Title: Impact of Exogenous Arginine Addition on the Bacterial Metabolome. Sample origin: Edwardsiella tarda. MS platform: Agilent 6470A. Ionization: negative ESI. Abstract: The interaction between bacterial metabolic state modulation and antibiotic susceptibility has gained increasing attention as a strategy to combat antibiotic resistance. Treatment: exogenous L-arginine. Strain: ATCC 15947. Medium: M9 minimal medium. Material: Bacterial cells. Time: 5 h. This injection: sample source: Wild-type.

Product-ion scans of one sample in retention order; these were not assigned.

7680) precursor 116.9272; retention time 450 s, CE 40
strong (>30%): 116.9277
medium (5-30%): 99.9246
weak (<5%): 100.9247

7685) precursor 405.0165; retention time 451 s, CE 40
strong (>30%): 200.8810 218.2686 240.9897 260.9972 268.8689 364.9861 384.9916
medium (5-30%): 97.0021 113.9348 172.8855 324.9939

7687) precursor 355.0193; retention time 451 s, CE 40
strong (>30%): 219.8736 314.9881
medium (5-30%): 96.9588 176.9063 190.2376 247.0005 268.0552 333.3474 334.9939

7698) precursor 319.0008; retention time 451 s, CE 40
strong (>30%): 112.9845 114.9886 278.9836 298.9921
medium (5-30%): 64.8977 95.0072 136.8932 162.8532 166.9922 212.7542 214.9927 227.9703 230.9862 245.0473 252.9870 290.9871

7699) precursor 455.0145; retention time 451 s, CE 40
strong (>30%): 66.9283 112.9843 290.9847 394.9911 434.9933

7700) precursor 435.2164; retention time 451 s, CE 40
strong (>30%): 267.2323
medium (5-30%): 78.9578 80.9641 167.0107 267.1977 311.9770 414.9937
weak (<5%): 110.9844 116.9789 124.8847 137.0795 184.8802 214.9897 224.8241 224.8450 282.1064 310.9913 320.8371 332.1363 394.9903

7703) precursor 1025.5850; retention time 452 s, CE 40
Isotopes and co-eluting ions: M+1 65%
strong (>30%): 78.9578 152.9948 267.2326 560.2980 1025.5859
medium (5-30%): 96.9683 219.0651
weak (<5%): 140.0103 171.0045 218.0218 268.2352 421.2342 561.3005 603.3416

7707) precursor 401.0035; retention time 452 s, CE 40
strong (>30%): 112.9847 196.8683 220.8886 340.9867 360.9919 380.9947
medium (5-30%): 61.9874 228.9895 256.9833 264.9922 296.9973

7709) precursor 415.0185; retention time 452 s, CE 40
strong (>30%): 218.0858
medium (5-30%): 78.9584 115.9189 202.0577 278.9846 314.9843 374.9932 394.9854

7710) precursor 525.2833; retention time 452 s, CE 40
strong (>30%): 78.9577 152.9948 174.9555 218.7789 297.2430 525.2830
medium (5-30%): 109.0341 146.9599 242.9427 279.2305 320.8828 413.2228 464.9796 505.0013

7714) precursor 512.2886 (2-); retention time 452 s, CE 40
strong (>30%): 152.9948 267.2327 512.2883
medium (5-30%): 78.9578 268.2365 603.3414 757.3459
weak (<5%): 196.0368 223.6255

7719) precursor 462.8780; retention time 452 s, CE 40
strong (>30%): 295.2635
medium (5-30%): 78.9577 110.9840 167.0104 295.2277
weak (<5%): 185.0203 190.9265 219.7623

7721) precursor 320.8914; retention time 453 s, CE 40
strong (>30%): 116.9272
medium (5-30%): 78.9577 117.9276 138.8904 146.9598 174.9549 206.8978 216.9884 240.9870 252.9891 260.9967 265.7196 300.9901

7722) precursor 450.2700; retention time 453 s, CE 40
strong (>30%): 100.0392 253.2172 284.2237
medium (5-30%): 78.9578 110.9752 136.9281 183.1755 224.8307 357.3626

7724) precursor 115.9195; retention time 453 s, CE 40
strong (>30%): 99.9246 115.9197
weak (<5%): 100.9248

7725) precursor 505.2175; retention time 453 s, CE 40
strong (>30%): 78.9578 152.9947 164.9264 253.2173 267.2342 269.2115 437.2308
medium (5-30%): 149.8089 174.9549 300.9035 317.7272 340.9841 376.9818

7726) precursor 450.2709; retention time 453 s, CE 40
strong (>30%): 100.0391 253.2162 284.2226
medium (5-30%): 78.9579 152.9933 313.3109 390.9822

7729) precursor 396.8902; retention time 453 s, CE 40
strong (>30%): 78.9578 199.1697
medium (5-30%): 90.9321 115.9195 146.9225 152.9954 171.0057 192.9280 200.1729 219.9730 290.9870 356.9748 376.9832
weak (<5%): 122.0021 140.0106 180.8429 196.0374 316.9864

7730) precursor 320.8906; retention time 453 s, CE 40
strong (>30%): 116.9273
medium (5-30%): 57.9415 76.9733 131.1430 146.9619 152.9939 157.1762 164.0914 174.9551 206.8985 216.9881 240.9890 252.9894 254.8544 254.9865 288.9487 300.9888 318.2442

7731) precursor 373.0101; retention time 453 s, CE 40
strong (>30%): 146.9607 174.9554 228.9893 248.9953 264.9890 269.0020 304.9135 312.9915 332.9907 352.9844 357.0159
medium (5-30%): 67.0405 267.1165

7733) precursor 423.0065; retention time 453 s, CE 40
strong (>30%): 78.9578 152.9947 218.7727 218.8136 224.8279 255.2317 278.9868 298.9900 314.9876 362.9923 402.9843
medium (5-30%): 59.9950

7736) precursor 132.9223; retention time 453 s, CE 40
strong (>30%): 115.9195
medium (5-30%): 116.9195 117.9173 132.9222
weak (<5%): 100.9323

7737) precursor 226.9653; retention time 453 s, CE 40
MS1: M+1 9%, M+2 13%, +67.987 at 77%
strong (>30%): 130.9823 158.9775
medium (5-30%): 70.9976 86.9923 92.9942 102.9872 114.9873 140.9943 142.9917 159.0057 162.9979 178.9920 206.9866
weak (<5%): 74.9336 83.0995 89.9529 159.9794 186.9632 186.9987

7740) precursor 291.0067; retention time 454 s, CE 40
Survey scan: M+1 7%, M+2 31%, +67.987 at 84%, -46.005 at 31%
strong (>30%): 86.9852 112.9843 166.9912 186.9980 202.9920 203.0106 207.0048 230.9871 250.9946 270.9769
medium (5-30%): 50.9181 78.9575 92.9946 116.9941 154.9716 175.8503 188.9991 204.9891

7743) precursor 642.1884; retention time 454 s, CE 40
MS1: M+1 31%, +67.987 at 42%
strong (>30%): 78.9578 186.9380 254.9265
medium (5-30%): 87.0567 96.9682 160.9612 228.9492 296.9372 302.2857

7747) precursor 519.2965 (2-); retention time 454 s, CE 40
strong (>30%): 152.9947 267.2330 519.2960
medium (5-30%): 78.9579 134.0464 219.2867 268.2372 771.3596
weak (<5%): 83.5859 102.1297 110.9747 119.7928 248.0975 277.9510 279.6068 289.3354 297.4145 354.5508 375.0012 385.1769 438.9906 458.9890 478.9905 498.9823 617.3596 631.5312 991.7440

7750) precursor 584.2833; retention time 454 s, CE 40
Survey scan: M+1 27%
strong (>30%): 225.1852 422.2290 584.2846
medium (5-30%): 71.0394 71.0436 78.9578 78.9623 122.0000 152.9946 174.9550 175.9585 196.0371

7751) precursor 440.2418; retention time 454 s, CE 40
strong (>30%): 100.0390 174.9553 218.8115 284.2231 440.2410
medium (5-30%): 59.0125 109.1504 132.9229 235.9262 243.1967 304.9141 371.3592

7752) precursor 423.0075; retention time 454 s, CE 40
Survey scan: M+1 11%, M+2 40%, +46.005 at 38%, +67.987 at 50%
strong (>30%): 78.9581 152.9950 219.8925 255.2332
medium (5-30%): 254.2207 278.8806 278.9857 298.9925 342.9828 362.9865 402.9840

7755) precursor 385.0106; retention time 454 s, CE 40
strong (>30%): 112.9844
medium (5-30%): 180.9722 248.9601

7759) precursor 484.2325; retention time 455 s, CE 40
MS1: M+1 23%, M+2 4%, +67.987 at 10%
strong (>30%): 78.9580 484.2313
medium (5-30%): 96.9683

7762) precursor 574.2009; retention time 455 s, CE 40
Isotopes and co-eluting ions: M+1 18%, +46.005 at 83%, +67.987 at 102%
strong (>30%): 78.9578 186.9382
medium (5-30%): 58.0288 96.9686 152.9954 160.9609 228.9493
weak (<5%): 93.9106 136.9611 145.0641 162.8465 164.9571 183.1736 220.9819 242.2130 258.9616 316.9062 419.1772

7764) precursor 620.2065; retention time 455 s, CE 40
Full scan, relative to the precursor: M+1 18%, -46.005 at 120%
strong (>30%): 78.9578 186.9379
medium (5-30%): 96.9682 152.9948 189.0772 215.2753 436.3028 484.2323

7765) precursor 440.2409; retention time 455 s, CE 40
strong (>30%): 59.0126 100.0391 146.9603 174.9553 235.9258 243.1945 284.2233 304.9135 440.2422
medium (5-30%): 74.9856 126.8723 225.1569 246.8925 377.8405

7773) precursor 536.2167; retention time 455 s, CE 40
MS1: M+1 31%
strong (>30%): 115.9193 130.9429 218.9792
medium (5-30%): 100.9324 116.9273 152.9937 211.9838 259.8495 267.2345 267.9989 388.0919

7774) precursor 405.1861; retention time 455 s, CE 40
strong (>30%): 112.9844 172.8849 200.8808 220.7673 220.7930 240.9903 260.9945 268.8676 269.2104 281.0005 337.2016 344.9977 364.9940
medium (5-30%): 100.0394

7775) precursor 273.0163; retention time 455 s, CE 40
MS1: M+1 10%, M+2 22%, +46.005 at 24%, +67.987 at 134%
strong (>30%): 218.9286 232.9841 252.9891
medium (5-30%): 55.0006 76.9885 92.9951 124.0575 142.9919 169.0072 185.0013 198.9924 204.9889 212.9968 222.9981

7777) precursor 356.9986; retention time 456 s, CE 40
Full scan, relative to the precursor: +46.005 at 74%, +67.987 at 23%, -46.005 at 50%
strong (>30%): 79.8793 266.9871 268.9830 269.9923 276.9894 316.9838 336.9921

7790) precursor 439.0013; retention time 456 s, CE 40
strong (>30%): 122.0162 150.9537 233.2256 257.0679 270.2158 378.9823 419.0038

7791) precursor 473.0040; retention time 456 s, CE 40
strong (>30%): 154.1615 181.8713 200.8797 227.2017 303.9067 472.9984
